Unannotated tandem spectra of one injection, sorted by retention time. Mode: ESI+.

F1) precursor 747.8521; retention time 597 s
286.1960	200
438.2902	192
511.8410	195
706.1432	206
721.1449	200
721.4946	268
721.8325	206
744.5056	271
744.8306	631
745.1898	189
745.2687	209
745.4975	999
745.8348	480
746.1761	318

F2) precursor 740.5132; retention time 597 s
438.2883	187
686.7993	339
687.1389	249
687.4702	185
720.8390	319
721.1672	158
721.4897	259
735.8310	156
736.4980	811
736.8378	752
737.1695	397
737.4910	298
738.8372	329
740.5047	999

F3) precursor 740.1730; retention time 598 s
117.0883	147
686.8013	254
687.1326	118
720.8237	200
721.1661	187
721.4920	141
735.8313	124
736.1678	866
736.5011	999
736.8370	639
737.1774	98
737.5072	138
738.5082	106
740.1716	840

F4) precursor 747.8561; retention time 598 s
243.1616	361
331.2197	257
402.2165	261
402.2654	373
431.2818	352
437.2827	240
447.2962	270
696.4711	299
721.4990	303
744.5154	348
744.8311	924
745.1612	999
745.5030	469
745.8375	725

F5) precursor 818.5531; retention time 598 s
661.4429	166
737.4969	191
769.8564	271
798.8915	166
799.2050	210
799.5358	219
813.8890	182
814.2236	429
814.5581	771
814.8840	555
815.2092	342
816.5630	166
816.9038	234
818.5443	999

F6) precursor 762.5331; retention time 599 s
99.0832	242
175.1334	209
417.2662	230
705.8046	257
706.1518	757
706.4867	917
706.8148	999
707.1547	468
707.4920	279
735.8447	250
759.5094	378
759.8494	492
760.1856	306
760.5111	347

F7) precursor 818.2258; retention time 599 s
117.0905	249
583.8820	186
706.1650	136
764.1867	172
764.5171	158
798.8681	195
799.2064	162
799.5646	139
813.8731	282
814.2232	778
814.5562	710
814.8801	268
815.2173	228
818.2195	999

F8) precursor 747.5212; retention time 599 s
117.0907	380
233.1737	344
267.1819	275
273.1848	387
621.4314	315
706.1469	243
721.1549	398
721.4911	709
721.8300	402
744.1631	239
744.8287	452
745.1756	999
745.5093	442
745.8309	532

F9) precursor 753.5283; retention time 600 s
117.0893	109
175.1338	145
186.1232	129
706.4775	109
707.1608	116
735.5112	191
749.4990	168
749.8398	188
750.1716	999
750.5129	320
750.8466	263
751.1758	427
751.5092	216
753.5262	281

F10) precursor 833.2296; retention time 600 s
101.0953	81
117.0910	78
173.0800	355
583.3898	87
643.4290	89
775.9053	79
777.5264	105
828.8889	190
829.2289	218
829.5814	135
830.0288	126
830.5668	81
831.2269	135
833.2286	999

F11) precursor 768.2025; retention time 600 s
190.8987	170
291.8530	228
445.2784	196
711.1231	177
720.8246	238
721.1553	247
764.1608	180
764.5098	999
764.8492	308
765.1807	697
765.5125	450
765.8528	283
766.1809	244
768.1913	543

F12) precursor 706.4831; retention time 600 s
115.0745	11
117.0900	14
157.1237	9
175.1334	11
215.1479	10
233.1725	10
305.8693	9
325.2188	9
447.2865	11
467.3077	14
496.3317	10
704.5023	34
704.8336	28
706.4824	999

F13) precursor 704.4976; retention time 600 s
117.0925	379
137.1058	382
233.1733	271
244.1653	552
325.2218	447
496.3351	239
679.4545	271
700.9659	322
701.1371	253
701.4825	999
701.8066	322
702.1469	465
702.8337	337
704.5027	397

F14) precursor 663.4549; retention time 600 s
175.1321	260
383.1354	240
439.2062	263
440.2099	193
450.9595	143
495.2767	679
496.2690	276
551.3329	270
552.3307	223
607.3788	246
659.9261	206
661.4798	173
661.8215	206
663.4492	999

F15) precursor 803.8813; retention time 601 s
175.1328	133
209.0701	86
621.4063	149
750.4899	91
755.1794	151
784.2043	198
799.5375	167
799.8789	730
800.0569	118
800.2111	316
800.5006	142
800.5523	153
801.8985	104
803.8806	999

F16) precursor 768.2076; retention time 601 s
175.1293	173
255.1572	213
389.2525	183
459.2914	180
518.3469	236
720.8246	183
741.1824	176
764.1857	333
764.4340	206
764.5172	999
764.8427	813
765.0634	196
765.1837	913
765.5175	280

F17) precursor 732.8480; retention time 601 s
99.0795	526
157.1232	285
321.2168	254
496.3272	301
524.3475	263
706.1553	289
706.4802	621
706.8112	425
707.4888	349
729.4919	295
730.1532	669
730.4899	999
730.8209	691
731.1581	295

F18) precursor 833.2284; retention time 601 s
99.0784	76
117.0937	84
173.0781	780
621.4077	50
685.4503	61
769.5161	69
774.5244	74
774.8610	55
828.8965	93
829.0681	62
829.2432	54
829.5642	123
831.5771	108
833.2313	999

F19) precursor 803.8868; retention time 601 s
540.8688	87
720.8331	110
745.5115	112
784.1969	100
797.5397	91
799.2081	173
799.5367	352
799.8779	667
800.0589	240
800.2101	246
800.5587	218
801.5444	89
802.2195	165
803.8832	999

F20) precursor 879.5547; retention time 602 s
217.1053	999
218.1094	128
769.5276	42
769.7505	32
770.5352	49
818.5687	31
819.8712	40
822.5538	43
823.1937	39
876.2561	39
876.6596	31
876.9100	202
877.2520	114
877.5839	122

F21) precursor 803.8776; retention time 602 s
706.4805	74
707.4918	86
726.1300	82
750.1723	73
750.8469	65
784.5364	112
799.5483	227
799.8665	323
800.0620	100
800.2050	204
800.5456	243
801.2172	82
801.8997	102
803.8804	999

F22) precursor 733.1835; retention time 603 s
117.0904	387
175.1324	293
286.8588	297
320.8810	264
467.3083	358
518.3380	268
547.3629	275
706.4835	561
707.1583	290
730.1555	630
730.4955	999
730.8276	865
731.1646	489
731.5094	550

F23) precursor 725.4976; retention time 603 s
495.2675	72
551.3303	71
552.3322	35
607.3981	58
663.4572	116
664.4537	47
685.4368	999
686.4411	478
687.4445	83
721.4948	215
721.8279	197
722.1632	115
722.4955	39
725.4923	123

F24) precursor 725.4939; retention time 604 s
439.1973	40
495.2684	51
551.3311	50
607.3911	44
663.4580	76
664.4587	52
685.4369	999
686.4362	372
687.4421	87
721.4944	177
721.8248	254
722.1644	170
722.5004	46
725.4930	196

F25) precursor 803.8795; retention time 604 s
81.0309	61
117.0926	84
139.1002	54
305.8707	53
706.5018	62
755.1866	117
784.5309	86
799.5449	127
799.8728	207
800.0579	63
801.0653	76
801.8931	139
802.2181	73
803.8802	999

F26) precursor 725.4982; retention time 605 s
383.1374	53
495.2685	53
663.4563	112
664.4562	64
685.4363	999
686.4408	476
687.4425	91
706.1459	56
706.4862	67
721.4933	171
721.8273	197
722.1759	104
722.4879	60
725.4938	267

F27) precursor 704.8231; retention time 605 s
380.2436	497
389.2487	582
438.2865	799
447.2997	497
467.3064	525
495.2611	679
496.8341	617
563.3760	634
621.4136	588
679.4620	525
701.4786	611
701.8072	559
702.1449	674
704.8305	999

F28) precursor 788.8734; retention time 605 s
124.0872	503
125.0852	226
706.1402	99
706.4911	116
730.1577	85
770.8586	111
784.5340	293
784.8651	890
785.2040	762
785.5333	417
785.8705	141
786.5475	169
787.2023	87
788.8737	999

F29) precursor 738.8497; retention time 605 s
108.0864	134
175.1316	125
438.2859	109
496.8353	113
505.3297	160
518.3446	136
621.4203	113
625.4217	125
662.4412	127
735.4953	511
735.8285	999
736.1676	640
736.5023	363
736.8669	118

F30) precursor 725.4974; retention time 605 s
439.2028	48
495.2663	58
663.4558	145
664.4570	76
685.4360	999
686.4408	475
687.4427	101
706.1412	64
706.8203	42
721.4974	106
721.8262	175
722.1602	120
722.4915	55
725.4967	310
